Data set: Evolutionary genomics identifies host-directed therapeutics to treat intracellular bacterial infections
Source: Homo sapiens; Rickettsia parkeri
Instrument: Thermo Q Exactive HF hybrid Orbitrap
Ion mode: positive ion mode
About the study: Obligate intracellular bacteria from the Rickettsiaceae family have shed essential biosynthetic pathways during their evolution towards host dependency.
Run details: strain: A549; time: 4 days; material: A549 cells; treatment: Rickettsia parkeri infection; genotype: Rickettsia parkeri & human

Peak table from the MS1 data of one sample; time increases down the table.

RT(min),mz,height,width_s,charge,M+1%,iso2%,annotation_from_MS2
1.39,150.0851,9.9e6,1,1,11,-,
1.39,89.0597,3.4e6,2,-,-,-,
1.39,230.2478,3.4e6,2,1,16,-,
1.40,110.0200,4.6e7,11,-,-,-,
1.40,181.9882,4.2e6,13,-,-,-,
1.40,110.5218,4.1e6,8,-,-,-,
1.40,109.0224,3.0e6,5,-,-,-,
1.40,89.0709,2.8e6,2,-,-,-,
1.40,123.0551,2.4e8,2,-,-,-,Nicotinamide; C6H6N2O [M+H]+
1.40,141.9586,3.3e7,9,-,-,-,
1.40,168.1230,2.9e7,2,1,7,-,
1.40,287.8886,1.2e7,9,1,8,-,
1.40,152.0998,4.7e6,2,1,11,-,
1.40,330.9155,4.0e6,9,-,-,-,
1.41,124.0523,6.5e6,2,1,5,-,
1.41,84.0808,3.2e6,4,-,-,-,
1.42,123.0552,9.9e8,2,1,6,-,Nicotinamide; C6H6N2O [M+H]+
1.42,328.9152,2.0e7,10,1,10,-,
1.42,112.1120,6.0e6,29,-,-,-,C7H14N+
1.42,74.0964,5.4e6,3,-,-,-,
1.42,102.0913,4.3e6,2,-,-,-,
1.42,305.8991,4.1e6,7,-,-,-,
1.42,359.8184,2.8e6,6,-,-,-,
1.44,79.0212,4.8e7,3,1,2,5,
1.47,130.1589,3.8e8,1,-,-,-,
1.47,74.0964,5.1e6,8,-,-,-,
1.49,130.1589,1.6e9,2,-,-,-,
1.51,141.9586,2.4e7,8,1,3,-,
1.51,121.0396,9.0e6,2,-,-,-,C6H5N2O+
1.52,130.1514,5.1e6,2,-,-,-,
1.55,130.1589,1.4e9,9,-,-,-,
1.55,318.8863,2.7e6,16,-,-,-,
1.59,130.1543,7.7e6,1,-,-,-,
1.62,172.9562,6.5e6,39,-,-,-,
1.68,121.0396,3.1e7,14,-,-,-,C6H5N2O+
1.68,130.1852,4.6e6,3,-,-,-,
1.69,139.0501,5.5e7,20,-,-,-,
1.71,130.1542,1.2e7,4,-,-,-,
1.71,130.1851,5.3e6,2,-,-,-,
1.71,268.2017,4.8e6,12,-,-,-,C14H26N3O2+
